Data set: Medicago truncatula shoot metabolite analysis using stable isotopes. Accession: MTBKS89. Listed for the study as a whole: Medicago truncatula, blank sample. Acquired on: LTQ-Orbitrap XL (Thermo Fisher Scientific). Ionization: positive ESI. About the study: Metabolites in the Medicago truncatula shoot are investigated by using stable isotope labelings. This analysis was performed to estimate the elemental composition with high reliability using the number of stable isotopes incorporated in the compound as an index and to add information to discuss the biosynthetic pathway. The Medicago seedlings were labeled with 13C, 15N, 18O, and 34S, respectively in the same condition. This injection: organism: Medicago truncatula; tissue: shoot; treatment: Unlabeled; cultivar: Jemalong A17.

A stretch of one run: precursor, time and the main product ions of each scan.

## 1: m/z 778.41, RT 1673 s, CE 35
strong (>30%): 230.93 262.22 280.16 325.05 426.23 512.09
medium (5-30%): 247.11 290.14 295.07 303.12 310.21 319.11 337.12 355.00 368.22 375.03 382.18 392.59 420.31 454.19 517.19 719.61

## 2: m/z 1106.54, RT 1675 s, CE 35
strong (>30%): 456.91 661.08 687.88 774.44 832.94 893.63 955.56 956.49 995.75 1012.36 1062.43 1088.22
medium (5-30%): 457.58 612.39 617.15 654.60 678.47 768.38 896.76 991.67 1017.37 1060.73

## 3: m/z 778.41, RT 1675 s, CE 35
strong (>30%): 231.10 262.10 324.91 368.15 392.99 426.16 512.30
medium (5-30%): 247.11 249.03 280.10 294.16 303.21 310.14 319.17 336.99 354.55 374.76 382.11 396.04 511.53 517.24 759.56

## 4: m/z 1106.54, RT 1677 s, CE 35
strong (>30%): 643.79 648.87 649.50 750.47 771.40 824.68 863.87 944.52 952.56 1062.37 1077.63 1088.42
medium (5-30%): 456.12 457.26 567.45 598.78 607.56 636.22 733.80 877.30 920.92 994.74

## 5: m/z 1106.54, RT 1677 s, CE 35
strong (>30%): 439.41 585.38 634.72 789.60 831.56 851.54 877.67 1062.85 1078.66
medium (5-30%): 344.33 457.01 487.45 511.75 588.54 649.17 671.63 898.70 907.87 984.47 1045.95 1060.81 1089.72

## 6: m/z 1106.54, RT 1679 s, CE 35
strong (>30%): 457.18 484.08 502.09 612.12 649.24 679.00 687.31 736.43 750.69 780.50 807.25 825.33 903.69 938.27 949.00 971.98 1033.33 1059.83 1074.42 1077.52 1078.80 1088.21

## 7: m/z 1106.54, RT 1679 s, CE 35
strong (>30%): 457.27 561.55 615.85 661.70 714.02 720.35 723.57 745.77 917.44 943.08 956.17 957.17 1021.51 1062.93 1078.78 1080.93
medium (5-30%): 668.14 733.22 881.44 896.38 945.36 1005.22

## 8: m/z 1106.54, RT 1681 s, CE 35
strong (>30%): 457.02 1078.49
medium (5-30%): 423.14 476.09 563.54 567.22 613.16 615.01 625.52 630.65 633.52 649.01 683.74 779.47 782.50 825.00 938.74 943.35 956.91 965.24 995.20 1088.41

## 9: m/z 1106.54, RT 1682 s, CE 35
strong (>30%): 485.26 800.25 912.65 931.47 995.66 1017.41 1030.86 1063.55 1078.67 1089.70
medium (5-30%): 397.34 461.22 569.46 650.05 763.47 806.38 819.74 907.74 927.41 945.79 1021.56 1077.40

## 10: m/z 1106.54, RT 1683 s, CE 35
strong (>30%): 319.21 432.36 439.61 503.17 567.19 596.59 603.26 605.71 649.13 761.13 766.69 780.82 814.52 835.06 837.68 860.86 863.49 914.78 956.19 1060.32 1061.57 1088.48

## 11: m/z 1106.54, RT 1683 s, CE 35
strong (>30%): 458.24 545.27 718.15 939.08 1045.23 1088.24 1089.20
medium (5-30%): 361.57 508.64 599.45 749.54 751.34 766.54 784.76 883.34 927.10 989.75 1021.08 1061.35 1063.06 1076.52 1077.52

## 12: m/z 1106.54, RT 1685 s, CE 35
strong (>30%): 457.13 579.52 614.77 649.18 756.14 824.26 863.55 957.12 993.79 1059.84 1078.03 1089.40
medium (5-30%): 473.41 548.34 592.42 733.38 819.78 858.32 1020.57 1062.68 1087.95 1099.25

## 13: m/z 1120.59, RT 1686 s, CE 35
strong (>30%): 457.19 709.48 710.56
medium (5-30%): 393.32 395.53 411.47 421.50 439.17 485.24 502.98 549.30 567.24 585.24 603.07 631.47 649.06
weak (<5%): 377.46 413.48 423.39 529.47 553.28 664.79

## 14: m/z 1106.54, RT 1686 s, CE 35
strong (>30%): 422.72 456.22 517.57 681.11 691.05 739.27 782.35 799.28 802.38 901.55 916.01 936.25 952.44 986.60 1063.12 1089.39 1098.59
medium (5-30%): 396.28 502.71 874.71 1064.66 1079.82

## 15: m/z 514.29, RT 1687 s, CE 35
strong (>30%): 249.02 310.12 343.03 360.97 377.15 378.85 394.97 468.90
medium (5-30%): 201.13 213.02 221.01 231.03 309.07 312.21 337.98 362.01 376.51 394.31 412.82 425.23 426.17 451.13

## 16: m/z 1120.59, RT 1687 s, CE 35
strong (>30%): 439.32 456.71 457.38 631.50 709.46 710.49
medium (5-30%): 393.41 395.29 411.35 413.36 421.41 453.33 471.29 485.28 503.12 549.35 567.17 585.22 603.29 617.34 629.19 649.09

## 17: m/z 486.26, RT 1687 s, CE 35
strong (>30%): 468.81
medium (5-30%): 361.07 379.02 394.86 450.90
weak (<5%): 412.75 440.94

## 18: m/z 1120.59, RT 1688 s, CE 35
strong (>30%): 439.21 457.25 710.45
medium (5-30%): 393.36 395.37 411.25 421.36 456.52 471.30 503.07 553.18 567.25 585.02 602.61 603.26 629.15 631.41 635.00 648.96 709.44 711.49 990.09

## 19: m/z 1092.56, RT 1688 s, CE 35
strong (>30%): 769.20 876.07 903.13 969.72 994.61 1020.22 1038.31 1048.85 1060.37 1074.36
medium (5-30%): 552.31 561.69 677.64 704.58 706.54 773.52 782.04 814.86 844.22 909.50 924.59 1007.02

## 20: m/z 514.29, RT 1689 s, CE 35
strong (>30%): 220.99 249.07 309.20 310.11 342.98 361.01 377.12 378.80 395.02 469.02
medium (5-30%): 164.95 201.14 212.92 230.98 312.10 338.17 360.40 394.40 412.94 426.17 451.06 468.36

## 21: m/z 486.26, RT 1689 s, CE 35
strong (>30%): 468.37 469.01
medium (5-30%): 361.09 378.45 379.08 395.12 451.07
weak (<5%): 220.97 412.93

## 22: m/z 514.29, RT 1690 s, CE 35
strong (>30%): 220.87 249.04 310.14 342.94 360.99 377.11 378.31 379.04 394.90 468.86
medium (5-30%): 213.02 231.05 311.15 337.85 343.95 362.16 380.07 395.97 412.81 426.16 450.86 470.05

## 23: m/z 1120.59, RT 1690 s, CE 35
strong (>30%): 439.33 457.19 471.30 709.37 710.50
medium (5-30%): 389.37 393.32 407.37 421.37 435.45 453.29 567.33 603.11 611.21 629.22 631.39 635.13 647.06 665.06 793.14 942.54 1074.84

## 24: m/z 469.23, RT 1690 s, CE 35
strong (>30%): 220.91 394.89 451.16
medium (5-30%): 164.96 230.97 249.01 342.89 361.06 377.18 379.00 388.04 412.46 413.16 423.24 425.30 433.23 450.40
weak (<5%): 286.96 325.09 376.50 411.54 424.20

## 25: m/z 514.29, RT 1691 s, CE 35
strong (>30%): 220.87 231.05 249.15 310.10 343.05 360.99 377.09 378.90 394.98 468.93
medium (5-30%): 212.97 248.50 309.08 312.13 320.10 338.03 378.23 394.32 412.97 425.12 426.12 451.01

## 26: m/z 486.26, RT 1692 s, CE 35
strong (>30%): 468.85
medium (5-30%): 378.98 394.88 451.06
weak (<5%): 221.09 361.17 412.82 450.31

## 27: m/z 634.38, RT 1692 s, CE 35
strong (>30%): 287.38 305.26 535.13 553.05 570.88
medium (5-30%): 201.27 269.36 271.37 289.32 323.03 499.30 517.41 552.37 589.32 590.41
weak (<5%): 213.30 223.12 227.31 391.07 395.32 508.52

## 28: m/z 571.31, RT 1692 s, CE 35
strong (>30%): 305.21 535.17 553.05
medium (5-30%): 201.20 269.36 287.30 323.22 517.37 526.56 527.47 552.23
weak (<5%): 187.21 213.36 223.17 267.52 322.56 377.39 483.31 491.31 499.28 525.50 534.36

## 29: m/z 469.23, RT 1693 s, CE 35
strong (>30%): 361.06 395.10 413.02 451.10
medium (5-30%): 164.96 221.08 231.05 249.14 343.19 377.19 378.51 379.14 394.32 405.30 406.25 423.49 425.29 433.23 450.40
weak (<5%): 407.01 422.66 424.34

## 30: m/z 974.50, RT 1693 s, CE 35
strong (>30%): 457.33 503.09 649.08
medium (5-30%): 411.38 421.36 439.32 485.28 567.09 603.21 613.00 615.17 631.32 633.03 679.08 824.91
weak (<5%): 393.37 395.38 549.24 602.60 643.13 660.68 807.02

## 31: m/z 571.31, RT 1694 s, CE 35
strong (>30%): 305.31 535.06 553.22
medium (5-30%): 269.31 287.30 323.27 377.47 395.43 499.31 517.26 552.43
weak (<5%): 201.21 213.22 223.16 322.67 413.50 491.15 527.09

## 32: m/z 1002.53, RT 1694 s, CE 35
strong (>30%): 457.23 547.37 825.46 826.36
medium (5-30%): 393.43 395.37 411.31 413.42 421.28 439.26 503.12 548.42 567.27 585.24 603.14 615.18 631.44 633.05 649.21 724.46
weak (<5%): 549.28 723.53

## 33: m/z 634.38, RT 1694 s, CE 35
strong (>30%): 287.31 305.26 323.04 535.16 553.07 570.89
medium (5-30%): 201.26 269.32 499.39 517.42 552.44 589.27
weak (<5%): 213.29 219.16 271.36 289.22 481.27 590.33

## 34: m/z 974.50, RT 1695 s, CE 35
strong (>30%): 457.31 458.38 603.11 649.18 650.17
medium (5-30%): 412.52 439.32 440.27 485.30 503.05 504.17 567.01 568.25 604.10 612.98 615.11 616.10 631.39 632.29 781.91 808.41 825.33

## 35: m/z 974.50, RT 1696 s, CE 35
strong (>30%): 457.21 503.05 649.07
medium (5-30%): 421.27 439.28 485.31 567.28 603.02 612.99 615.25 631.34 633.17 661.14 679.06 824.72
weak (<5%): 393.39 395.41 553.14 566.64 585.21 678.44 780.89

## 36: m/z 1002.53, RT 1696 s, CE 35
strong (>30%): 457.23 825.41 826.48
medium (5-30%): 375.50 393.38 395.45 411.31 421.31 439.22 485.20 503.31 547.38 548.41 549.20 567.10 603.07 615.30 631.42 649.14 724.30
weak (<5%): 377.37 585.10

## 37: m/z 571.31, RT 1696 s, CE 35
strong (>30%): 305.24 535.08 553.09
medium (5-30%): 201.23 213.27 269.29 287.28 323.22 377.32 395.40 517.19 552.41
weak (<5%): 223.10 322.50 413.34 499.37

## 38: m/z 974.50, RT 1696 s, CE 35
strong (>30%): 457.35 458.34 502.97 603.16 649.25
medium (5-30%): 439.40 456.68 485.28 504.32 567.19 604.07 612.95 615.09 631.52 632.50 648.60 650.27 678.80 806.97 824.21 825.12 956.49

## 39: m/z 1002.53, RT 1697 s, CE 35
strong (>30%): 457.20 826.43
medium (5-30%): 393.23 395.46 411.43 421.29 439.33 503.03 547.42 548.41 549.43 567.18 585.10 603.07 615.04 631.41 648.98 825.74 827.52
weak (<5%): 485.14 661.29 724.34

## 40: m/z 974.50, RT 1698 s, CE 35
strong (>30%): 457.31 503.09 649.07
medium (5-30%): 393.37 421.35 439.25 485.31 567.19 603.22 612.94 615.27 631.41 633.18 661.24 679.03 824.80
weak (<5%): 395.46 411.39 585.38 643.20 678.38 807.02

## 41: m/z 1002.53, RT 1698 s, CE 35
strong (>30%): 457.27 826.43
medium (5-30%): 393.41 395.48 411.24 421.48 439.39 456.66 485.17 503.04 547.44 548.45 567.04 603.15 615.24 631.55 649.14 724.02 825.48
weak (<5%): 375.49 377.48 413.46

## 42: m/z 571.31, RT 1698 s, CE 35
strong (>30%): 287.28 305.25 535.09 552.98
medium (5-30%): 201.28 213.26 269.40 323.03 377.41 395.37 413.41 499.44 517.20
weak (<5%): 223.25 289.23 491.29 527.34

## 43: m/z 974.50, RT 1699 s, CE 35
strong (>30%): 457.22 458.23 649.13
medium (5-30%): 393.21 421.37 439.15 502.88 503.54 504.53 566.94 585.29 589.63 603.29 603.98 612.73 615.28 632.77 643.29 650.03 678.87 824.81 825.51

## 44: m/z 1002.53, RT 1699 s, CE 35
strong (>30%): 457.24 826.46
medium (5-30%): 377.32 393.31 395.29 411.42 421.36 439.27 503.03 547.40 548.47 549.39 567.13 603.07 631.35 649.06 825.82 827.47
weak (<5%): 413.29 585.17 614.75 724.29

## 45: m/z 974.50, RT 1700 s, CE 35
strong (>30%): 457.23 649.14
medium (5-30%): 439.37 485.25 503.14 567.34 603.10 613.06 615.28 631.33 633.12 648.52 661.28 678.97 824.84
weak (<5%): 393.47 395.35 411.45 421.31 585.23 806.89 827.09

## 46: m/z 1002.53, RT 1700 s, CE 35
strong (>30%): 457.25 825.40 826.49
medium (5-30%): 377.50 393.32 395.36 411.40 413.53 421.35 439.30 485.16 503.18 547.41 548.36 567.28 603.23 631.45 649.21
weak (<5%): 375.37 467.23 614.97 723.53

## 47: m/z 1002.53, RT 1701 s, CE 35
strong (>30%): 439.28 457.33 458.28 826.42 827.47
medium (5-30%): 393.41 395.38 411.44 421.44 440.20 456.71 503.15 547.49 548.49 549.45 567.20 568.26 603.16 631.48 649.06 724.35 825.42

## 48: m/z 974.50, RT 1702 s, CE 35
strong (>30%): 457.20 649.18 827.05
medium (5-30%): 421.31 439.26 453.35 471.32 485.29 503.20 567.23 602.96 613.22 615.03 629.27 631.45 632.88 635.01 647.10 648.52 810.97 824.91 828.15

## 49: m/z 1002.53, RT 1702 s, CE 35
strong (>30%): 457.29 547.43 825.42 826.54
medium (5-30%): 393.33 395.39 411.36 421.42 439.30 503.10 548.43 553.23 567.31 585.30 603.07 615.12 631.48 648.93 724.32
weak (<5%): 549.44 661.22 723.49

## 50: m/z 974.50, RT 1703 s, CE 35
strong (>30%): 457.31 602.93 649.25 650.25 825.00
medium (5-30%): 353.00 419.65 454.49 458.31 472.21 567.13 570.45 635.41 639.65 648.49 678.85 696.22 784.31 806.94 808.07 956.93 957.54

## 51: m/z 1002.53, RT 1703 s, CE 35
strong (>30%): 439.36 457.18 548.42 825.69 826.46 827.41
medium (5-30%): 393.38 395.36 411.36 413.31 421.57 458.21 503.23 547.34 549.36 567.00 603.19 615.32 631.50 632.59 649.12 725.30

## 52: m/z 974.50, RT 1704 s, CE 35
strong (>30%): 453.29 457.26 471.26 629.26 647.09 827.10
medium (5-30%): 435.37 439.29 454.30 503.09 567.18 603.13 611.32 612.62 615.06 630.31 635.07 648.19 649.07 664.94 811.09 828.25

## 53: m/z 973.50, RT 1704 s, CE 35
strong (>30%): 471.71 475.42 527.78 645.40 665.48 725.76 788.34 846.35 881.46 910.70 929.49
medium (5-30%): 435.44 484.83 499.50 510.52 611.57 617.29 636.49 767.43 811.02 827.13 954.30

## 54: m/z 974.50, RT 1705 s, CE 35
strong (>30%): 301.54 373.36 457.44 458.22 486.44 503.55 529.21 595.74 602.76 613.73 629.98 648.37 649.23 771.54 789.30 799.30 829.23 859.31 883.32 955.69
medium (5-30%): 650.32 957.57

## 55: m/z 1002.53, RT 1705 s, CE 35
strong (>30%): 457.26 547.41 548.52 825.47 826.52
medium (5-30%): 393.13 393.75 395.35 411.32 421.45 439.31 567.02 603.36 615.00 631.15 649.18 723.41 724.46 983.54 984.43
weak (<5%): 503.13 807.38

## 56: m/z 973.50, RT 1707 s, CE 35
strong (>30%): 297.45 305.15 446.99 455.32 457.40 502.96 637.27 799.22 820.12 840.57 876.04 931.68 956.92
medium (5-30%): 315.63 422.64 503.93 589.73 655.34 894.14 925.26 942.84 958.14

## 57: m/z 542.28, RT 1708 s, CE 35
strong (>30%): 359.00 377.00 394.96 525.08
medium (5-30%): 230.96 315.07 341.16 343.08 360.82 394.36 413.22 461.21 470.96 478.43 491.36 506.91 523.78 524.39
weak (<5%): 379.51 381.53 506.17 510.13

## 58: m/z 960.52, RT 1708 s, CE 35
strong (>30%): 321.34 352.30 476.11 627.23 649.36 703.18 712.36 733.22 773.33 780.48 783.91 812.68 896.78 916.30 928.41 943.37
medium (5-30%): 391.19 612.11 685.48 704.39 721.59 900.12

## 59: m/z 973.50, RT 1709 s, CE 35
strong (>30%): 453.51 457.05 471.27 615.32 648.95 797.30 827.02
medium (5-30%): 395.36 411.21 467.23 567.20 599.12 665.81 707.36 737.10 756.36 771.03 793.20 827.92 901.06 954.98 956.45

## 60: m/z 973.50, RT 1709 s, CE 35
strong (>30%): 355.27 612.10 636.97 648.22 649.86 799.10 826.50 931.55 943.44 956.98 960.36
medium (5-30%): 457.41 458.82 504.18 588.34 772.25 793.61 820.96 867.47 912.05 913.50 929.93

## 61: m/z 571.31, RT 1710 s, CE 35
strong (>30%): 305.30 435.26 527.42 553.16
medium (5-30%): 184.10 185.17 320.99 323.14 367.40 373.20 395.25 417.22 466.59 477.17 485.23 509.50 511.24 525.28 526.09 534.55 535.52 539.03

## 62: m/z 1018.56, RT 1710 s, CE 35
strong (>30%): 471.67 699.50 739.87 761.31 956.39 957.37 1000.11
medium (5-30%): 354.11 423.54 453.32 454.52 455.56 472.78 565.70 591.52 647.91 648.65 810.63 842.55 958.55 974.42 1001.56

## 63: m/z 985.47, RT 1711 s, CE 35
strong (>30%): 763.06 773.30 791.12 808.93 949.04 967.08
medium (5-30%): 307.02 457.32 464.93 482.91 503.14 615.15 633.08 660.70 679.03 727.11 745.12 931.06 939.28 940.45 965.15 966.34
